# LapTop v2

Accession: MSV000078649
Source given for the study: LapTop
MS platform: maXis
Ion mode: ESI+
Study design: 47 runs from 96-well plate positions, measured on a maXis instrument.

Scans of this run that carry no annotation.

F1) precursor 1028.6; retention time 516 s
```
365.1 | 100;
366.1 | 38;
227.0 | 31;
685.4 | 20;
686.4 | 19;
243.1 | 13;
266.0 | 8;
685.5 | 8;
498.9 | 8;
362.2 | 8;
362.9 | 8;
430.9 | 7;
55.0 | 7;
159.0 | 7
```

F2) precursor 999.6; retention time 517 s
```
337.1 | 100;
685.4 | 80;
227.0 | 66;
266.0 | 64;
362.9 | 36;
338.1 | 32;
686.4 | 29;
337.2 | 23;
687.4 | 22;
401.9 | 20;
863.5 | 20;
244.4 | 18;
218.9 | 17;
339.3 | 16
```

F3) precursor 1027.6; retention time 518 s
```
365.1 | 100;
227.0 | 35;
366.1 | 34;
686.4 | 19;
367.1 | 17;
685.4 | 17;
159.0 | 14;
266.0 | 13;
401.9 | 11;
369.3 | 9;
130.0 | 8;
305.2 | 7;
362.9 | 7;
1005.9 | 7
```

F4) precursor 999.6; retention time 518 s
```
337.1 | 100;
685.4 | 44;
686.4 | 31;
266.0 | 28;
337.2 | 28;
337.2 | 24;
333.2 | 23;
227.0 | 21;
305.0 | 21;
362.9 | 19;
341.3 | 18;
996.8 | 16;
996.7 | 16;
159.0 | 16
```

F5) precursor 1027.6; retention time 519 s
```
365.1 | 100;
366.1 | 24;
227.0 | 22;
362.9 | 19;
430.9 | 14;
685.4 | 12;
367.1 | 10;
266.0 | 9;
132.9 | 8;
202.5 | 7;
401.9 | 7;
364.7 | 7;
152.9 | 7;
248.1 | 6
```

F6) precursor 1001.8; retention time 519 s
```
337.1 | 100;
1001.7 | 27;
226.9 | 26;
338.1 | 18;
999.8 | 16;
266.0 | 15;
362.9 | 15;
685.4 | 12;
566.9 | 9;
741.9 | 9;
198.2 | 8;
663.9 | 8;
932.7 | 8;
341.2 | 8
```

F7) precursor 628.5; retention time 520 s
```
628.8 | 100;
628.1 | 96;
628.4 | 80;
227.0 | 28;
626.9 | 23;
625.6 | 17;
603.4 | 15;
609.1 | 14;
628.2 | 14;
617.7 | 13;
198.0 | 13;
626.4 | 13;
218.9 | 12;
362.9 | 12
```

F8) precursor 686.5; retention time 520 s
```
686.4 | 100;
686.1 | 10;
686.8 | 4;
271.0 | 4;
686.6 | 3;
684.5 | 3;
498.9 | 3;
683.5 | 3;
227.0 | 3;
562.7 | 3;
243.9 | 3;
501.2 | 3;
667.5 | 3;
496.9 | 3
```

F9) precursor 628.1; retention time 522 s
```
628.4 | 100;
628.1 | 78;
226.9 | 29;
609.1 | 23;
625.4 | 20;
159.0 | 19;
627.8 | 14;
625.9 | 13;
269.3 | 13;
217.0 | 12;
491.9 | 12;
621.4 | 12;
625.3 | 12;
556.9 | 12
```

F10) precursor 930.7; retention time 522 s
```
930.7 | 100;
227.0 | 64;
362.9 | 40;
265.1 | 33;
430.9 | 30;
176.9 | 27;
294.9 | 27;
927.7 | 27;
723.5 | 26;
927.7 | 26;
928.1 | 25;
352.9 | 23;
359.2 | 23;
844.6 | 23
```

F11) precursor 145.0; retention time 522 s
```
104.0 | 100;
122.0 | 94;
132.0 | 62;
134.0 | 48;
106.0 | 33;
124.0 | 16;
105.0 | 16;
52.9 | 11;
82.4 | 11;
123.0 | 11;
56.2 | 10;
49.5 | 10;
49.1 | 9;
133.8 | 9
```

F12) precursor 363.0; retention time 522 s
```
159.0 | 100;
363.3 | 57;
363.2 | 56;
360.2 | 50;
226.9 | 42;
348.2 | 41;
238.0 | 40;
165.1 | 39;
71.9 | 34;
322.2 | 33;
153.1 | 32;
163.1 | 31;
232.2 | 31;
319.3 | 31
```
